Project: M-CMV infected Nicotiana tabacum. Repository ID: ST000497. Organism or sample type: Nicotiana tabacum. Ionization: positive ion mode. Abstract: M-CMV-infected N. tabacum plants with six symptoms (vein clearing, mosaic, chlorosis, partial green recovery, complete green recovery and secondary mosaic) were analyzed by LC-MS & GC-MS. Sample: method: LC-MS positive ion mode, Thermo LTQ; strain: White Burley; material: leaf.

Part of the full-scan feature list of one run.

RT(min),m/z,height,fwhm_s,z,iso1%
1.09,316.1,1.4e4,2,-,-
1.09,519.0,1.3e4,2,1,26
1.10,142.2,2.8e4,2,-,-
1.11,402.4,1.5e4,3,-,-
1.11,358.1,1.5e4,5,-,-
1.11,107.0,4.0e4,2,-,-
1.11,510.0,2.9e4,2,-,-
1.11,226.0,2.0e4,3,-,-
1.11,511.0,1.9e4,1,-,-
1.11,512.0,1.6e4,2,-,-
1.12,402.7,2.0e4,3,-,-
1.12,175.1,1.8e4,3,-,-
1.12,414.9,1.8e4,2,-,-
1.12,513.0,1.3e4,3,-,-
1.12,476.0,1.2e4,2,1,34
1.13,431.0,2.8e4,3,1,30
1.13,449.1,2.1e4,3,1,25
1.13,303.5,1.6e4,5,-,-
1.14,124.1,4.3e4,2,-,-
1.14,114.1,3.8e4,2,-,-
1.14,280.2,3.5e4,24,-,-
1.14,190.1,1.7e4,2,-,-
1.14,624.3,2.2e4,3,1,28
1.14,177.1,1.9e4,2,-,-
1.14,220.1,1.5e4,2,-,-
1.15,357.1,6.1e4,2,-,-
1.15,229.2,5.4e4,2,1,21
1.15,344.3,3.4e4,2,1,17
1.15,418.2,1.4e4,3,1,35
1.16,286.2,4.1e4,2,-,-
1.16,258.2,1.2e4,3,-,-
1.16,195.2,5.9e4,2,-,-
1.16,360.4,2.6e4,3,-,-
1.16,423.3,2.5e4,1,1,21
1.16,591.0,1.8e4,2,1,49
1.16,282.2,1.4e4,2,-,-
1.17,589.2,4.9e4,2,1,45
1.17,235.8,4.1e4,4,-,-
1.17,588.7,2.3e4,2,-,-
1.18,314.1,5.9e4,4,-,-
1.18,123.1,2.4e4,3,-,-
1.20,341.3,4.9e4,2,-,-
1.20,440.8,4.0e4,8,1,26
1.20,103.1,1.2e4,3,-,-
1.22,236.0,1.7e4,6,-,-
1.22,363.0,3.6e4,2,-,-
1.22,94.0,2.0e4,5,-,-
1.22,80.2,1.6e4,3,-,-
1.23,914.5,1.2e4,2,-,-
1.25,138.1,3.8e4,2,-,-
1.25,144.1,2.2e4,2,-,-
1.25,110.9,2.2e4,7,-,-
1.26,170.1,2.6e4,3,-,-
1.26,215.1,1.8e4,5,-,-
1.26,193.1,1.8e4,5,-,-
1.26,158.3,1.6e4,3,-,-
1.26,190.2,1.5e4,5,-,-
1.27,352.3,2.7e4,2,1,20
1.27,513.5,2.1e4,2,-,-
1.27,172.1,4.0e4,3,-,-
1.27,522.0,1.7e4,2,1,33
1.27,438.0,1.6e4,3,-,-
1.27,315.3,1.2e4,4,-,-
1.28,316.1,6.1e4,2,1,22
1.28,324.0,5.1e4,4,-,-
1.28,439.1,2.9e4,1,-,-
1.28,292.2,1.8e4,2,-,-
1.28,297.3,2.1e4,2,-,-
1.28,300.3,1.2e4,4,-,-
1.29,344.3,2.6e4,2,1,32
1.29,341.2,1.9e4,2,-,-
1.30,227.1,1.8e4,4,-,-
1.30,338.9,3.0e4,1,-,-
1.30,278.4,2.9e4,2,-,-
1.30,245.1,1.7e4,2,-,-
1.30,296.1,1.5e4,2,-,-
1.30,360.3,1.5e4,2,-,-
1.32,439.0,5.5e4,2,1,30
1.32,233.9,5.2e4,2,-,-
1.32,321.0,3.7e4,2,-,-
1.32,206.1,3.6e4,3,-,-
1.32,267.0,3.1e4,2,1,22
1.32,107.0,2.9e4,2,-,-
1.32,320.3,2.6e4,2,-,-
1.32,321.9,2.3e4,1,-,-
1.32,366.1,2.0e4,2,1,40
1.32,129.1,1.8e4,6,-,-
1.32,235.0,1.7e4,2,-,-
1.32,256.2,4.8e4,2,1,26
1.32,175.1,1.4e4,4,-,-
1.32,288.1,1.3e4,4,-,-
1.32,266.1,1.3e4,4,-,-
1.33,147.1,5.0e4,3,-,-
1.33,221.3,1.5e4,4,-,-
1.33,290.1,1.2e4,2,-,-
1.34,341.0,4.7e4,2,1,26
1.34,274.1,2.9e4,2,-,-
1.34,346.2,2.2e4,2,-,-
1.34,177.1,1.4e4,2,-,-
1.34,461.3,3.9e4,1,1,47
1.34,160.2,2.7e4,8,-,-
1.35,249.2,2.7e4,2,-,-
1.35,312.3,2.4e4,2,1,33
1.35,509.1,1.7e4,2,1,37
1.35,459.3,1.6e4,2,-,-
1.35,477.2,1.5e4,2,-,-
1.35,460.4,1.4e4,2,-,-
1.35,317.1,1.2e4,2,-,-
1.36,416.0,5.3e4,1,-,-
1.36,270.2,3.8e4,1,1,25
1.36,121.0,3.8e4,2,-,-
1.36,794.0,3.6e4,1,1,49
1.36,208.2,3.0e4,2,-,-
1.36,318.1,2.7e4,1,-,-
1.36,322.5,2.0e4,2,-,-
1.36,275.1,1.7e4,1,-,-
1.36,158.4,1.7e4,3,-,-
1.36,259.1,1.6e4,4,-,-
1.36,269.3,1.2e4,2,-,-
1.36,610.3,1.2e4,1,-,-
1.36,366.2,1.8e4,2,-,-
1.36,82.8,1.7e4,11,-,-
1.36,319.2,1.3e4,3,-,-
1.36,359.2,1.3e4,2,-,-
1.36,424.2,1.3e4,2,-,-
1.36,331.2,1.3e4,3,-,-
1.36,609.4,1.2e4,2,-,-
1.37,357.1,3.6e4,2,1,36
1.38,238.2,2.0e4,2,-,-
1.38,209.3,1.9e4,4,-,-
1.38,425.9,1.6e4,2,-,-
1.38,226.2,1.4e4,2,-,-
1.38,142.2,1.2e4,2,-,-
1.38,267.1,4.9e4,2,-,-
1.38,262.1,3.4e4,2,1,25
1.38,542.1,2.7e4,2,1,42
1.38,113.1,2.6e4,2,-,-
1.38,190.1,2.0e4,2,-,-
1.38,306.2,1.6e4,2,-,-
1.38,375.2,1.3e4,4,-,-
1.38,511.4,1.2e4,3,-,-
1.39,600.6,1.7e4,4,1,45
1.39,314.2,1.2e4,7,-,-
1.40,248.1,1.2e4,2,-,-
1.40,193.0,4.5e4,2,-,-
1.40,236.1,3.0e4,2,-,-
1.40,325.0,2.4e4,2,1,28
1.40,229.2,1.6e4,11,-,-
1.40,324.3,1.6e4,3,-,-
1.40,242.3,1.5e4,4,-,-
1.40,449.2,1.3e4,2,-,-
1.40,361.1,1.2e4,3,1,38
1.40,339.2,1.2e4,3,-,-
1.41,330.1,4.4e4,2,-,-
1.41,241.2,3.6e4,12,-,-
1.41,184.1,1.9e4,17,-,-
1.41,498.6,1.5e4,2,-,-
1.42,261.2,5.6e4,2,-,-
1.42,599.6,5.3e4,2,-,-
1.42,105.9,1.9e4,14,-,-
1.42,888.4,1.4e4,2,1,29
1.42,323.3,1.4e4,3,-,-
1.42,499.2,1.3e4,3,-,-
1.43,136.0,5.2e4,2,-,-
1.43,322.3,2.5e4,2,-,-
1.43,119.1,1.8e4,6,-,-
1.43,497.5,1.7e4,4,-,-
1.43,192.1,1.4e4,8,-,-
1.43,684.1,1.4e4,3,1,40
1.43,281.2,1.2e4,8,-,-
1.43,221.2,3.2e4,2,-,-
1.43,116.1,2.1e4,9,-,-
1.43,148.2,1.8e4,8,-,-
1.43,174.1,1.6e4,6,-,-
1.44,296.1,1.4e4,5,-,-
1.45,344.2,3.9e4,2,1,26
1.45,226.2,3.1e4,2,-,-
1.45,300.2,2.6e4,2,-,-
1.45,290.2,1.9e4,2,-,-
1.45,332.3,1.7e4,2,-,-
1.45,297.0,1.3e4,2,-,-
1.46,291.2,6.2e4,2,1,15
1.46,260.2,6.1e4,2,1,24
1.46,232.2,1.3e4,4,-,-
1.46,410.1,2.8e4,2,1,32
1.46,319.0,2.6e4,2,1,25
1.47,263.1,2.3e4,2,-,-
1.48,207.2,1.6e4,13,-,-
1.48,435.3,1.5e4,2,-,-
1.48,409.4,1.4e4,3,-,-
1.48,298.2,1.3e4,2,-,-
1.48,166.1,4.0e4,3,-,-
1.48,149.1,3.2e4,21,-,-
1.48,212.2,1.7e4,2,-,-
1.49,259.2,5.0e4,2,-,-
1.49,210.1,2.8e4,3,-,-
1.49,475.5,1.3e4,2,1,35
1.50,195.9,4.3e4,10,-,-
1.50,95.4,2.4e4,7,-,-
1.50,364.2,2.2e4,2,-,-
1.50,237.2,1.4e4,4,-,-
1.50,314.3,1.2e4,2,-,-
1.50,267.2,3.8e4,3,-,-
1.50,289.2,1.2e4,2,-,-
1.51,167.1,2.6e4,19,-,-
1.51,333.2,2.0e4,2,-,-
1.51,421.2,1.3e4,3,1,38
1.51,525.2,1.2e4,3,-,-
1.52,89.1,5.3e4,2,-,-
1.52,356.3,3.6e4,2,1,30
1.52,291.1,1.3e4,2,-,-
1.52,252.2,1.2e4,4,-,-
1.52,368.2,2.0e4,2,-,-
1.52,459.0,1.5e4,2,-,-
1.52,588.4,1.4e4,2,-,-
1.52,265.1,1.3e4,3,-,-
1.53,292.2,2.6e4,2,-,-
1.53,337.2,2.6e4,2,1,27
1.53,346.2,2.6e4,3,1,35
1.53,275.2,2.5e4,2,-,-
1.53,367.3,2.3e4,3,-,-
1.53,206.1,2.3e4,2,-,-
1.53,219.1,1.4e4,9,-,-
1.53,479.2,1.3e4,3,-,-
1.54,348.2,5.5e4,2,1,16
1.54,387.1,3.3e4,1,-,-
1.54,410.1,1.8e4,2,-,-
1.54,263.2,1.8e4,3,-,-
1.54,360.3,1.2e4,2,-,-
1.54,300.2,2.2e4,6,-,-
1.55,229.2,3.4e4,2,-,-
1.56,451.1,3.1e4,2,-,-
1.56,314.2,2.4e4,2,-,-
1.56,224.1,2.2e4,6,-,-
1.56,445.3,1.8e4,2,-,-
1.56,306.2,1.7e4,2,-,-
1.56,236.1,1.6e4,4,-,-
1.56,252.0,1.5e4,2,-,-
1.56,464.1,1.4e4,2,-,-
1.57,446.1,5.1e4,2,1,37
1.57,515.5,3.7e4,1,1,42
1.57,680.1,3.0e4,2,1,27
1.57,375.3,2.4e4,2,-,-
1.57,436.2,1.6e4,2,-,-
1.57,165.1,1.6e4,9,-,-
1.57,127.1,1.5e4,17,-,-
1.57,301.3,1.3e4,9,-,-
1.57,302.2,2.8e4,2,-,-
1.57,317.3,1.3e4,2,-,-
1.58,319.2,2.0e4,2,-,-
1.58,261.2,1.3e4,2,-,-
1.58,441.0,1.3e4,9,-,-
1.59,259.2,2.2e4,2,1,24
1.59,95.8,5.3e4,2,-,-
1.59,122.0,4.0e4,2,-,-
1.59,152.1,3.4e4,4,-,-
1.59,294.1,3.2e4,2,-,-
1.59,239.2,1.3e4,4,-,-
1.59,316.3,1.3e4,3,-,-
1.60,144.1,1.7e4,4,-,-
1.60,189.2,1.7e4,2,-,-
1.61,237.1,1.5e4,2,-,-
1.62,328.2,1.7e4,3,-,-
1.62,333.3,1.3e4,3,-,-
1.62,324.2,1.3e4,7,-,-
1.63,240.2,5.5e4,2,-,-
1.63,322.3,4.5e4,2,-,-
1.63,366.2,1.2e4,2,-,-
1.63,88.0,6.4e4,2,-,-
1.64,375.4,1.8e4,2,1,31
1.64,226.1,1.6e4,2,-,-
1.64,249.2,1.4e4,2,-,-
1.64,303.5,1.4e4,11,-,-
1.65,262.3,2.0e4,2,-,-
1.65,374.3,2.0e4,2,-,-
1.65,230.2,3.2e4,2,1,21
1.65,268.1,1.7e4,2,-,-
1.66,221.1,4.6e4,2,-,-
1.66,84.0,2.5e4,10,-,-
1.66,191.2,1.4e4,3,-,-
1.66,267.2,1.3e4,2,-,-
1.67,371.2,2.5e4,2,-,-
1.67,320.1,6.3e4,2,1,18
1.67,317.3,5.4e4,2,-,-
1.67,275.2,2.1e4,2,-,-
1.67,367.2,1.7e4,5,-,-
1.68,340.2,6.3e4,2,1,21
1.68,162.1,1.8e4,13,-,-
1.69,211.0,4.2e4,2,-,-
1.69,213.0,2.1e4,2,-,-
1.69,378.2,1.2e4,2,-,-
1.70,366.1,6.3e4,4,-,-
1.70,328.2,5.3e4,2,1,19
1.70,100.0,3.4e4,2,-,-
1.70,234.1,2.7e4,6,-,-
1.70,354.2,1.2e4,2,-,-
1.70,284.2,3.3e4,2,-,-
1.70,326.1,2.0e4,2,-,-
1.71,494.7,4.1e4,2,-,-
1.71,741.3,2.5e4,2,-,-
1.72,177.1,1.2e4,11,-,-
1.73,807.7,1.7e4,3,1,48
1.73,358.3,4.9e4,1,1,16
1.73,372.2,2.1e4,2,-,-
1.73,373.2,1.4e4,6,-,-
1.73,363.3,1.2e4,2,-,-
1.74,243.3,4.6e4,2,-,-
1.74,404.3,3.8e4,4,1,28
1.74,335.2,2.2e4,2,-,-
1.74,134.1,2.0e4,4,-,-
1.74,485.5,1.7e4,2,-,-
1.74,330.1,1.7e4,3,-,-
1.74,400.4,1.3e4,2,1,30
1.75,383.3,4.0e4,2,1,26
1.76,287.2,5.0e4,3,1,22
1.76,392.2,3.3e4,2,1,25
1.76,321.2,6.4e4,2,-,-
1.76,352.2,1.3e4,4,1,38
1.77,286.3,5.6e4,3,-,-
1.77,262.1,4.2e4,3,-,-
1.77,209.2,3.2e4,2,-,-
1.77,316.4,1.7e4,4,-,-
1.77,306.2,1.4e4,2,-,-
1.78,303.5,2.9e4,2,-,-
1.78,308.2,2.4e4,3,-,-
1.78,298.1,2.3e4,2,-,-
1.78,526.7,1.7e4,3,1,42
1.78,128.1,1.5e4,2,-,-
1.78,365.1,1.3e4,3,-,-
1.78,114.1,1.5e4,11,-,-
1.79,237.1,5.9e4,3,-,-
1.79,318.2,4.9e4,2,-,-
1.79,184.2,3.4e4,4,-,-
1.79,236.4,2.4e4,3,-,-
1.79,281.2,2.4e4,6,-,-
1.79,465.4,2.3e4,5,1,35
1.79,395.2,2.1e4,2,-,-
1.79,406.3,1.4e4,6,-,-
1.80,95.6,5.6e4,13,-,-
1.80,762.1,1.5e4,2,-,-
1.81,242.1,6.1e4,2,-,-
1.81,461.1,5.4e4,2,1,36
1.81,319.1,2.3e4,2,1,33
1.81,492.1,2.2e4,1,1,39
1.81,103.1,1.3e4,16,-,-
1.82,190.2,3.5e4,2,-,-
1.82,118.1,2.8e4,66,-,-
1.82,645.6,2.6e4,2,1,24
1.82,224.1,1.6e4,11,-,-
1.82,328.2,1.6e4,2,1,27
1.82,335.3,1.6e4,2,-,-
1.82,497.5,1.3e4,2,-,-
1.82,212.2,1.3e4,19,-,-
1.82,307.2,1.2e4,4,-,-
1.82,309.2,1.2e4,6,-,-
1.83,389.2,1.3e4,2,-,-
1.84,374.3,6.9e4,2,1,25
1.84,464.4,3.1e4,2,-,-
1.85,386.2,1.4e4,2,-,-
1.85,457.4,1.2e4,5,1,37
1.86,185.1,6.1e4,2,-,-
1.86,745.5,1.6e4,4,1,59
1.87,282.2,3.5e4,2,-,-
1.87,322.3,3.4e4,2,-,-
1.87,301.3,1.8e4,9,-,-
1.87,215.1,1.5e4,3,-,-
1.87,323.5,1.4e4,4,-,-
1.87,481.4,3.3e4,1,1,32
1.87,244.0,2.9e4,2,-,-
1.87,369.3,2.8e4,3,-,-
1.87,789.6,2.3e4,2,-,-
1.87,427.4,1.2e4,2,-,-
1.88,303.3,6.6e4,2,-,-
1.88,302.3,5.7e4,2,-,-
1.88,485.5,4.3e4,2,1,32
1.88,454.2,3.9e4,2,-,-
1.88,521.3,3.5e4,2,1,29
1.88,382.3,2.7e4,2,1,22
1.88,523.4,1.2e4,3,1,34
1.89,452.1,6.1e4,2,1,42
1.89,451.2,2.5e4,3,-,-
1.89,520.2,1.8e4,2,-,-
1.89,246.2,1.6e4,3,-,-
1.89,440.3,1.2e4,2,-,-
1.89,343.3,5.5e4,2,-,-
1.89,370.2,4.3e4,2,-,-
1.89,170.2,3.1e4,2,-,-
1.89,194.2,2.9e4,3,-,-
1.89,342.3,2.1e4,2,-,-
1.89,247.1,1.8e4,3,-,-
1.89,743.2,1.8e4,2,-,-
1.89,519.0,1.5e4,2,-,-
1.89,446.2,1.4e4,3,-,-
1.90,251.3,2.7e4,2,-,-
1.90,450.0,1.5e4,4,-,-
1.90,339.1,3.2e4,2,-,-
1.90,245.1,2.8e4,2,-,-
1.90,337.2,2.3e4,2,-,-
1.90,338.2,1.9e4,2,-,-
1.90,262.2,1.7e4,2,-,-
